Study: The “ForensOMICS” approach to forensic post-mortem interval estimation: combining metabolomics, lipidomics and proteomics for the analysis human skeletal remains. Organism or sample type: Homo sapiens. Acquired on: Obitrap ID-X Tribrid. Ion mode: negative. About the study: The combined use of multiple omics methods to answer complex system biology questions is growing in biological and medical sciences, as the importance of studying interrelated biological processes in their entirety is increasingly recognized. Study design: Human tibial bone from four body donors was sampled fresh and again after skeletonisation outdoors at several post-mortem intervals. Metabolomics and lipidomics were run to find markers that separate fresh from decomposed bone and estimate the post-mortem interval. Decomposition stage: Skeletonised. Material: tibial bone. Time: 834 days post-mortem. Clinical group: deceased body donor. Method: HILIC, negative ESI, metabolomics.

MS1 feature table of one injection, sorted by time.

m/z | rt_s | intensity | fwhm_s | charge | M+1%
811.591 | 424 | 2.9e4 | 9 | - | -
623.498 | 424 | 2.9e4 | 6 | - | -
819.619 | 424 | 1.2e5 | 7 | 1 | 49
606.508 | 424 | 9.8e4 | 7 | 1 | 47
633.521 | 424 | 6.1e4 | 3 | 1 | 58
835.568 | 424 | 3.0e4 | 8 | - | -
626.373 | 425 | 3.1e4 | 5 | - | -
772.374 | 426 | 1.0e5 | 61 | - | -
556.492 | 426 | 7.9e4 | 6 | 1 | 38
809.590 | 426 | 6.2e4 | 7 | 1 | 64
580.367 | 426 | 5.3e4 | 5 | - | -
757.527 | 426 | 4.2e4 | 7 | 1 | 47
1022.745 | 426 | 3.8e4 | 8 | - | -
625.260 | 426 | 3.2e4 | 15 | - | -
601.477 | 426 | 2.5e4 | 5 | - | -
660.540 | 426 | 5.6e4 | 6 | - | -
1012.716 | 426 | 4.1e4 | 8 | - | -
572.341 | 426 | 3.7e4 | 14 | - | -
647.570 | 426 | 3.5e4 | 7 | - | -
546.464 | 427 | 3.1e4 | 6 | - | -
416.282 | 427 | 1.1e5 | 8 | 1 | 29
463.326 | 427 | 4.5e4 | 25 | - | -
729.505 | 427 | 3.4e4 | 5 | - | -
534.282 | 427 | 3.1e4 | 9 | 1 | 33
676.488 | 427 | 2.8e4 | 11 | - | -
586.325 | 427 | 2.8e4 | 10 | - | -
776.812 | 427 | 2.8e4 | 25 | - | -
826.434 | 428 | 2.9e4 | 7 | - | -
438.287 | 428 | 2.6e4 | 24 | - | -
544.311 | 429 | 1.2e5 | 131 | 1 | 37
616.456 | 429 | 8.6e4 | 5 | 1 | 45
675.388 | 429 | 8.0e4 | 84 | 1 | 66
783.574 | 429 | 6.0e4 | 4 | 1 | 61
697.408 | 429 | 4.7e4 | 7 | - | -
439.352 | 429 | 4.6e4 | 16 | - | -
626.534 | 429 | 4.2e4 | 7 | - | -
559.305 | 429 | 3.3e4 | 9 | 1 | 54
640.529 | 429 | 3.0e4 | 5 | - | -
633.554 | 429 | 2.4e4 | 5 | - | -
793.603 | 429 | 1.2e5 | 6 | 1 | 46
625.471 | 429 | 7.7e4 | 9 | 1 | 31
527.288 | 429 | 6.3e4 | 13 | 1 | 36
671.509 | 429 | 5.8e4 | 7 | - | -
683.312 | 429 | 4.5e4 | 12 | - | -
651.494 | 429 | 2.9e4 | 13 | - | -
645.383 | 429 | 2.4e4 | 31 | - | -
635.508 | 430 | 1.1e5 | 7 | - | -
684.338 | 430 | 5.6e4 | 6 | - | -
836.459 | 430 | 3.7e4 | 9 | - | -
747.480 | 430 | 3.6e4 | 6 | - | -
676.523 | 430 | 2.7e4 | 6 | - | -
882.462 | 430 | 2.5e4 | 6 | - | -
756.462 | 430 | 2.4e4 | 11 | - | -
690.457 | 430 | 8.9e4 | 7 | 1 | 50
600.373 | 430 | 7.2e4 | 13 | 1 | 49
519.388 | 430 | 6.4e4 | 12 | 1 | 38
814.477 | 430 | 5.8e4 | 6 | - | -
477.342 | 430 | 3.5e4 | 16 | - | -
688.390 | 431 | 1.2e5 | 22 | 1 | 58
686.427 | 431 | 8.4e4 | 17 | 1 | 60
833.441 | 431 | 8.2e4 | 5 | 1 | 60
511.174 | 431 | 7.3e4 | 14 | - | -
685.422 | 431 | 6.6e4 | 10 | - | -
536.197 | 431 | 4.9e4 | 13 | 1 | 49
599.327 | 431 | 4.4e4 | 14 | 1 | 56
684.464 | 431 | 4.3e4 | 10 | - | -
611.381 | 431 | 3.7e4 | 13 | - | -
494.150 | 431 | 3.5e4 | 22 | - | -
714.498 | 431 | 3.2e4 | 10 | - | -
406.305 | 431 | 3.1e4 | 25 | - | -
912.604 | 431 | 3.1e4 | 27 | 1 | 61
369.083 | 431 | 3.1e4 | 9 | - | -
583.213 | 431 | 3.0e4 | 11 | - | -
718.364 | 431 | 2.9e4 | 19 | - | -
422.111 | 431 | 2.9e4 | 12 | - | -
930.613 | 431 | 2.6e4 | 5 | - | -
762.456 | 432 | 9.9e4 | 9 | - | -
727.435 | 432 | 8.8e4 | 7 | 1 | 60
807.427 | 432 | 5.9e4 | 4 | 1 | 40
835.612 | 432 | 5.7e4 | 8 | - | -
1179.964 | 432 | 5.6e4 | 4 | - | -
727.387 | 432 | 5.2e4 | 25 | 1 | 46
644.380 | 432 | 5.2e4 | 12 | - | -
1178.960 | 432 | 4.6e4 | 5 | - | -
612.389 | 432 | 4.5e4 | 7 | 1 | 54
617.509 | 432 | 3.8e4 | 8 | - | -
758.445 | 432 | 3.7e4 | 7 | - | -
649.419 | 432 | 3.5e4 | 7 | - | -
790.404 | 432 | 3.2e4 | 7 | - | -
359.261 | 432 | 2.9e4 | 9 | - | -
719.566 | 432 | 2.5e4 | 8 | - | -
898.429 | 432 | 2.5e4 | 6 | - | -
1127.894 | 432 | 1.1e5 | 4 | 1 | 81
685.467 | 432 | 6.7e4 | 7 | - | -
746.478 | 432 | 5.5e4 | 8 | - | -
672.513 | 432 | 3.3e4 | 7 | - | -
1168.931 | 432 | 3.0e4 | 5 | 1 | 96
582.508 | 432 | 2.9e4 | 6 | - | -
1137.923 | 433 | 9.8e4 | 5 | 1 | 78
717.407 | 433 | 3.5e4 | 6 | - | -
